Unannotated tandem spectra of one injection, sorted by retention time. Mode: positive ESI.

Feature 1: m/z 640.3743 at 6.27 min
291.1691:9 430.3235:4 472.3723:24 473.3757:7 516.3997:10 517.4028:4 558.4474:100 559.4506:38 560.4537:7 637.3295:5

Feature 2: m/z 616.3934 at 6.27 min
81.0374:6 84.0493:8 95.0558:8 107.0570:6 109.0732:10 121.0746:7 123.0909:5 135.0555:22 135.0917:6 137.0705:4 137.1085:4 149.0725:6 149.1086:5 153.1043:14 170.1327:16 193.1761:16 233.2108:4 261.2448:19 263.2596:9 271.2286:5 289.2410:45 290.2450:8 306.2684:11 388.3504:8 390.3302:29 391.3322:6 458.3946:100 459.3987:25 460.4012:4 476.4060:32 477.4099:9 538.3211:15 539.3246:4 540.0033:7 540.3228:16 541.3256:4

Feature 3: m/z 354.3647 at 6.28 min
88.0444:2 102.0623:2 158.1315:1 270.2657:2 284.2827:37 285.2869:7 354.3643:100

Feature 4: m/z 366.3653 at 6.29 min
199.9472:7 284.2827:100 285.2863:19 366.3649:27

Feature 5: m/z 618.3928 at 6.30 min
81.0378:7 84.0493:8 95.0555:11 107.0564:6 109.0731:9 135.0556:24 153.1045:16 170.1331:17 193.1764:18 261.2434:21 263.2590:11 289.2408:47 289.9332:7 290.2445:10 306.2691:12 331.9442:10 351.9516:8 388.3495:9 390.3298:26 391.3331:6 393.9637:18 413.9719:15 415.9677:13 455.9835:17 457.9796:6 458.3954:94 459.3990:31 475.9893:22 476.4051:29 477.4084:9 477.9851:38 538.3249:13 540.0037:100 540.3221:13 541.0054:9 558.0153:33

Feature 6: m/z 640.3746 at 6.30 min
291.1698:8 430.3252:5 472.3728:26 473.3756:7 516.3995:10 517.4039:3 558.4476:100 559.4510:38 560.4536:8

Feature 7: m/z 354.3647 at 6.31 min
88.0439:2 102.0625:2 158.1313:1 172.1473:1 270.2667:2 284.2827:36 285.2862:6 354.3644:100

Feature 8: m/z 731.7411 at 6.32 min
284.2830:11 366.3652:100 367.3686:28 368.3717:4

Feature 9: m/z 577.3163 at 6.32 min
435.2495:2 447.2112:2 507.2729:6 508.2757:3 532.2446:3 533.2540:4 534.2573:4 535.2681:63 536.2712:24 537.2749:5 549.3207:2 575.2992:6 577.3162:100

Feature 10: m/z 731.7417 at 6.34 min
284.2831:11 366.3654:100 367.3688:28 368.3718:3

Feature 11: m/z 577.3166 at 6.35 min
435.2503:2 447.2148:2 507.2743:6 508.2765:2 534.2601:3 535.2684:59 536.2719:24 537.2746:4 549.3198:2 575.3017:2 577.3166:100

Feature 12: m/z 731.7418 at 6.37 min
284.2831:13 366.3657:100 367.3688:32 368.3722:4

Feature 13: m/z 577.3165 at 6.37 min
435.2489:2 447.2138:2 507.2728:6 508.2762:2 534.2604:3 535.2685:58 536.2717:22 537.2750:4 549.3217:2 577.3161:100

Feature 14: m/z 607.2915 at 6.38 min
503.2410:100 504.2446:36 505.2450:7 521.2526:18 522.2576:6 537.2473:3 563.3000:10 564.3030:6 565.2433:37 566.2476:15 605.4483:4 607.2916:57

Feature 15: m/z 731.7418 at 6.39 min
284.2828:12 366.3654:100 367.3687:28 368.3717:3

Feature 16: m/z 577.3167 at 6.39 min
435.2487:2 447.2127:2 507.2733:6 508.2762:2 534.2614:3 535.2684:61 536.2720:25 537.2750:4 549.3228:3 577.3165:100

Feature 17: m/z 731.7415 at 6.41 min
284.2829:13 366.3654:100 367.3687:28 368.3715:3

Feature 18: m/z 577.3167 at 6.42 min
435.2494:3 447.2140:2 507.2727:6 508.2759:2 534.2609:2 535.2683:58 536.2720:23 537.2744:4 549.3201:2 577.3163:100

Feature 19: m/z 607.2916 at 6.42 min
503.2419:100 504.2453:40 505.2463:7 521.2530:14 522.2576:6 537.2470:4 563.2988:13 564.3041:5 565.2436:40 566.2469:13 575.3017:7 605.4514:5 607.2924:57

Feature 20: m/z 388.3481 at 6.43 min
83.0561:7 85.0695:4 93.0404:4 97.0714:4 135.0930:5 148.9979:8 149.1091:4 177.0667:4 181.1403:4 275.2601:4 308.2847:4 372.2638:9 386.2671:6 386.3338:5 388.3481:100

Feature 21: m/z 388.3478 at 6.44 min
69.0368:5 95.0579:5 97.0384:8 107.0563:13 109.0724:7 121.0759:6 133.0735:8 143.0612:6 149.0008:7 149.1080:5 157.0799:5 177.1502:5 228.0217:5 237.1049:5 310.2986:10 372.2685:17 386.2611:10 388.3471:100

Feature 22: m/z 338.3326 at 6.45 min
67.0208:4 74.0632:23 79.0219:4 83.0530:9 85.0704:6 95.0544:8 97.0355:5 97.0716:13 100.0467:11 102.0633:10 107.0592:11 109.0735:10 114.0645:5 116.0811:5 121.0741:6 123.0901:5 125.0698:8 128.0804:6 130.0972:6 135.0932:12 137.1076:5 142.0966:7 144.1164:7 149.1098:13 156.1164:6 158.1326:4 163.1234:4 170.1297:4 172.1479:5 256.2494:100 257.2535:18 296.3185:6 312.3176:12 313.3228:4 321.3084:6 338.3310:33

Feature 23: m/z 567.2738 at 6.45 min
72.0112:22 81.0369:6 95.0553:9 105.0414:7 106.0037:64 107.0566:7 109.0725:11 117.0425:5 119.0569:10 121.0738:11 123.0891:6 133.0400:19 133.0764:10 135.0932:6 137.1069:5 139.0879:6 147.0934:12 149.1095:5 151.1264:5 161.1098:10 163.1268:7 171.0960:5 173.1124:7 175.1270:5 245.2110:17 263.2241:25 295.2484:5 308.2838:7 360.2149:5 400.2812:100 401.2838:29 402.2804:11 564.4076:11 564.6029:11 565.3653:5 565.4113:13

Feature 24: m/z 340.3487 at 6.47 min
69.0363:1 74.0634:3 83.0542:1 88.0452:1 95.0549:1 97.0351:1 97.0712:1 100.0470:1 107.0573:1 109.0739:1 111.0535:1 121.0727:1 128.0827:1 135.0913:1 144.1141:1 149.1098:1 158.1330:1 167.1207:1 256.2502:12 257.2550:2 296.3145:1 312.3148:1 338.3326:2 340.3481:100

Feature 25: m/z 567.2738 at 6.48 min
72.0106:22 95.0557:7 97.0713:5 106.0038:57 109.0739:10 117.0435:6 121.0745:5 123.0900:6 133.0387:10 133.0778:8 135.0925:7 137.1082:5 139.0873:6 147.0926:6 149.1105:8 153.1042:4 161.1087:5 163.1270:6 165.1061:5 173.1093:4 175.1280:5 179.1238:4 179.1588:4 189.1442:5 203.1284:4 245.2122:25 263.2236:23 264.2237:5 308.2841:8 360.2167:5 400.2810:100 401.2855:30 402.2777:6 564.4120:8 564.6100:7 565.4083:5

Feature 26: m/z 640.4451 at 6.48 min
117.0433:1 149.0218:2 173.1318:4 223.0466:5 225.0273:1 237.0650:16 238.0638:2 239.0764:1 255.2166:2 266.9836:2 281.0366:2 283.2520:5 284.9983:4 297.0690:2 299.0508:10 300.0506:2 311.2836:2 341.0106:2 355.0616:23 356.0623:7 357.0585:4 359.0205:6 360.0211:2 371.0930:8 372.0950:2 373.0743:2 429.0791:4 501.3237:6 502.3269:2 526.4233:7 527.4174:2 623.4054:2 637.4307:5 638.4200:2 638.4518:3 640.4447:100

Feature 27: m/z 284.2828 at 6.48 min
88.0476:3 97.0713:6 102.0614:4 109.0735:4 134.0749:8 240.2533:13 282.2116:9 284.2834:100

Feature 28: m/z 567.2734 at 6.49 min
72.0106:29 81.0385:3 87.9898:3 95.0551:7 97.0715:6 105.0407:4 106.0034:54 107.0062:3 107.0576:4 109.0729:7 111.0887:3 119.0593:5 121.0747:5 123.0901:6 133.0397:6 133.0759:6 135.0918:3 137.1076:4 147.0938:7 149.1088:7 161.1099:6 163.1282:5 165.1051:5 165.1415:3 175.1290:8 179.1231:5 179.1600:3 245.2114:21 263.2239:26 264.2291:3 308.2843:9 360.2154:4 400.2819:100 401.2859:26 402.2834:7 564.4089:4

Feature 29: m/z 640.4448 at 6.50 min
73.0136:1 117.0430:1 173.1338:2 223.0482:6 224.0477:1 225.0281:3 237.0646:17 238.0641:3 239.0736:1 255.2169:2 266.9853:1 281.0400:3 283.2501:3 284.9981:6 297.0699:3 299.0516:9 300.0495:2 301.0494:1 341.0086:2 355.0623:32 356.0620:7 357.0586:5 359.0204:6 360.0196:1 371.0926:10 372.0946:2 373.0872:1 429.0821:3 445.1169:1 501.3278:6 502.3264:4 526.4197:7 527.4222:1 637.4280:3 638.4442:2 640.4445:100

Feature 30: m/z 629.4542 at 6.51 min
80.9996:6 115.0841:21 117.0430:8 117.0641:14 119.0589:6 135.0558:4 165.1050:4 173.1327:48 174.1343:6 175.1145:5 185.1127:5 223.0491:8 231.1790:13 233.1588:5 255.1995:5 273.2099:4 283.2516:6 284.9982:4 289.2266:4 308.2837:10 321.1909:4 326.2974:9 355.0622:15 356.0634:5 369.2551:6 371.2374:4 427.2964:5 429.2778:7 430.2817:5 445.3151:4 487.3185:5 514.3854:5 626.4304:9 626.5684:6 627.2795:4 627.4400:100

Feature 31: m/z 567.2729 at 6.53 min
72.0107:28 81.0368:4 95.0561:7 97.0712:4 106.0034:47 107.0585:4 109.0742:6 117.0432:3 119.0593:4 121.0749:5 123.0901:7 133.0388:6 133.0769:9 135.0917:4 139.0882:3 147.0948:8 149.1095:6 151.0889:3 161.1097:6 163.1281:6 165.1062:6 173.1104:5 175.1291:7 189.1438:3 245.2114:21 246.2152:3 263.2243:27 264.2267:7 308.2874:6 368.3771:4 400.2812:100 401.2841:25 402.2829:6 452.3462:6 564.4117:5 565.4341:5

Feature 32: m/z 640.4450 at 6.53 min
73.0130:1 173.1348:2 223.0473:8 224.0469:2 225.0278:2 237.0636:19 238.0635:4 239.0781:2 266.9852:2 281.0382:2 283.2513:3 284.9980:7 285.9971:1 297.0703:3 299.0514:9 300.0517:2 311.0870:1 341.0089:2 355.0615:37 356.0623:10 357.0581:4 359.0197:6 360.0201:2 371.0932:12 372.0955:3 373.0772:2 415.0335:1 429.0816:4 430.0847:1 445.1128:2 501.3262:5 502.3327:2 526.4188:4 637.4384:2 638.4478:2 640.4456:100

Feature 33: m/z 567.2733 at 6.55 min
72.0106:31 83.0535:5 87.9906:3 95.0542:5 97.0711:6 105.0418:4 106.0038:53 107.0057:4 107.0572:5 109.0730:9 119.0589:4 123.0906:5 133.0768:5 135.0917:4 139.0885:4 147.0928:8 149.1084:5 151.1254:4 161.1110:4 163.1272:7 173.1122:5 175.1271:6 179.1584:4 189.1446:3 245.2116:26 246.2167:5 263.2229:21 264.2274:4 308.2820:8 400.2817:100 401.2844:21 402.2816:7 452.3468:5 564.4718:3 564.6071:4 565.3974:4

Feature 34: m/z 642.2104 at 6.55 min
73.0130:4 167.0344:4 223.0469:13 225.0278:8 237.0641:46 238.0647:10 239.0663:4 266.9855:7 281.0383:8 283.2499:4 284.9978:22 285.9990:4 286.9947:4 297.0712:3 299.0507:25 300.0515:7 301.0473:4 341.0093:5 355.0612:58 356.0623:20 357.0602:12 359.0196:13 360.0213:4 371.0936:9 373.0787:4 429.0829:5 526.4218:5 639.4395:6 640.4446:100

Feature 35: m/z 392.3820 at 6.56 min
81.0385:3 83.0528:7 95.0554:4 97.0342:3 97.0711:7 100.0456:4 107.0577:4 109.0736:6 111.0535:3 114.0627:4 121.0739:8 125.0712:4 128.0812:4 134.0709:3 135.0908:5 142.0976:4 148.9989:6 149.1099:4 156.1149:4 163.1266:4 205.9911:7 275.2610:6 310.3009:9 312.3156:98 313.3186:15 392.3811:100

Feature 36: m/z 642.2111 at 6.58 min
73.0133:4 167.0336:4 223.0478:14 224.0487:3 225.0274:9 237.0640:46 238.0651:8 239.0712:3 266.9857:8 281.0394:9 284.9977:20 285.9966:4 286.9959:4 299.0508:31 300.0514:7 301.0473:5 341.0101:4 355.0612:55 356.0619:20 357.0590:10 359.0194:15 360.0208:5 361.0172:3 371.0924:8 429.0837:5 639.4402:9 640.4448:100

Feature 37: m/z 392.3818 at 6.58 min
69.0348:3 81.0377:3 83.0540:12 95.0562:5 97.0360:4 97.0717:8 107.0575:4 109.0738:7 111.0538:4 111.0882:6 114.0631:5 121.0750:7 128.0812:5 134.0713:30 135.0908:7 139.0879:3 148.9995:6 149.1086:7 156.1165:4 163.1265:3 205.9893:4 275.2620:4 293.2708:5 310.2998:12 311.3029:3 312.3156:100 313.3192:12 323.2482:7 390.3665:4 392.3817:95

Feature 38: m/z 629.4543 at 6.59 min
80.9995:7 115.0846:53 117.0436:18 117.0638:19 119.0588:8 133.0765:15 135.0932:7 173.1130:19 173.1335:96 174.1384:10 185.1139:16 231.1784:16 233.1612:12 255.2014:8 308.2858:15 311.2162:7 319.2194:10 321.1939:8 326.2942:14 355.0632:24 355.1158:10 356.0631:10 369.2544:15 371.0916:9 371.2290:11 377.2686:8 387.2649:8 427.2992:11 429.2755:13 485.3461:7 487.3191:16 559.3737:9 626.4268:35 627.3217:7 627.4392:100 629.4530:67

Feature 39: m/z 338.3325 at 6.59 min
167.9723:100 168.9742:9 169.9686:11 256.2496:11 336.1719:5

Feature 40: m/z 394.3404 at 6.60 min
134.0716:14 135.0741:1 312.3156:5 313.3199:1 322.2431:2 323.2509:3 324.2549:1 392.3227:1 392.3815:2 394.3404:100

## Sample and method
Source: Moorena bouillonii
Instrument: impact HD
Sample: extract: dichloromethane-methanol (2:1); setting: Guam; material: cyanobacterial biomass; latitude and longitude as deposited: 13.44 N, 144.64 E; shrimp association: nonshrimp
Dataset: Moorena bouillonii extracts
